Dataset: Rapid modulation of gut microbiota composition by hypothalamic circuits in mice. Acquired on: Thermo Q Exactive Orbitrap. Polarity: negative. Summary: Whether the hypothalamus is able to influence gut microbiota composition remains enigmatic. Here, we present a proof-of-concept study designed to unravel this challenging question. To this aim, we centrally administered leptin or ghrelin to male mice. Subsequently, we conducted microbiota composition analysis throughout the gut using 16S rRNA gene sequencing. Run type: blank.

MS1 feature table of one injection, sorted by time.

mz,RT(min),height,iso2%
161.8768,19.88,4.2e5,-
111.0213,19.93,4.7e5,-
207.0515,19.93,2.7e5,-
90.9807,20.04,4.7e5,-
75.0090,20.04,4.6e5,-
102.0205,20.04,2.6e5,-
164.8371,20.15,1.2e6,-
91.0276,20.15,4.5e5,-
61.9883,20.20,4.8e6,-
91.0044,20.25,2.3e8,-
90.9814,20.36,4.7e5,-
174.9570,20.41,3.0e6,1
118.0524,20.41,4.7e5,-
242.9436,20.41,3.7e5,-
130.0885,20.41,3.3e5,-
191.9472,20.52,5.2e5,-
304.9141,20.52,2.5e5,-
61.9883,20.58,5.0e6,-
208.9370,20.58,2.4e5,-
90.9815,20.63,4.7e5,-
225.9271,20.79,4.7e5,-
91.0044,20.90,2.4e8,-
68.9958,21.06,2.9e5,-
160.8431,21.11,4.0e6,-
89.0251,21.22,4.0e6,-
91.0275,21.27,4.5e5,-
61.9883,21.33,5.1e6,-
91.0044,21.43,2.4e8,-
128.0367,21.43,4.1e6,-
257.8193,21.49,2.9e5,-
90.9819,21.54,3.9e5,-
90.9811,21.70,4.6e5,-
128.0367,21.76,2.7e6,-
91.0271,21.81,4.5e5,-
91.0044,22.02,2.4e8,-
61.9883,22.13,5.4e6,-
91.0276,22.13,4.0e5,-
91.0071,22.18,1.7e6,-
87.0094,22.29,3.0e5,-
91.0044,22.34,2.3e8,-
68.9958,22.34,2.8e5,-
90.9803,22.40,3.8e5,-
112.0530,22.56,8.1e5,-
91.0044,22.66,2.4e8,-
61.9883,22.77,5.5e6,-
93.0087,22.77,2.3e6,-
128.0367,23.04,4.2e6,-
91.0073,23.09,1.6e6,-
91.0018,23.14,1.7e6,-
89.0251,23.20,3.9e6,-
61.9883,23.30,5.4e6,-
91.0014,23.36,1.9e6,-
89.0251,23.47,3.9e6,-
91.0277,23.57,4.2e5,-
128.0367,23.62,3.4e6,-
91.0044,23.68,2.3e8,-
243.8993,23.89,2.7e6,-
245.8948,23.89,1.0e6,-
192.9296,23.89,3.0e5,-
91.0044,23.95,2.3e8,-
91.0016,24.00,1.7e6,-
61.9883,24.05,5.6e6,-
75.0090,24.11,4.2e5,-
90.9811,24.16,4.4e5,-
105.0205,24.21,5.1e5,-
91.0285,24.21,3.5e5,-
128.0366,24.27,3.4e6,-
91.0044,24.32,2.4e8,-
92.0077,24.49,5.2e6,-
91.0277,24.49,4.6e5,-
89.0251,24.59,3.8e6,-
160.8432,24.65,4.6e6,-
118.0523,24.65,4.3e5,-
128.0367,24.70,2.6e6,-
68.9958,24.70,3.1e5,-
93.0087,24.81,2.1e6,-
212.8853,24.97,5.4e5,-
213.8839,24.97,2.7e5,-
91.0016,25.02,1.8e6,-
128.0366,25.13,3.1e6,-
91.0044,25.18,2.2e8,-
160.8431,25.24,4.8e6,-
215.8811,25.24,2.4e5,-
91.0275,25.29,4.1e5,-
160.8431,25.40,4.5e6,-
122.8956,25.40,3.3e5,-
61.9883,25.45,5.9e6,-
93.0086,25.61,2.1e6,-
90.9811,25.61,4.3e5,-
93.0087,25.72,1.9e6,-
91.0044,25.77,2.0e8,-
146.9672,25.77,1.2e7,-
214.8807,25.77,8.8e6,-
216.8773,25.77,2.5e6,-
128.0367,25.77,2.5e6,-
241.8992,25.77,2.0e6,-
186.8984,25.77,5.2e5,-
68.9958,25.77,4.0e5,-
157.0129,25.77,2.8e5,-
93.0086,25.88,1.9e6,-
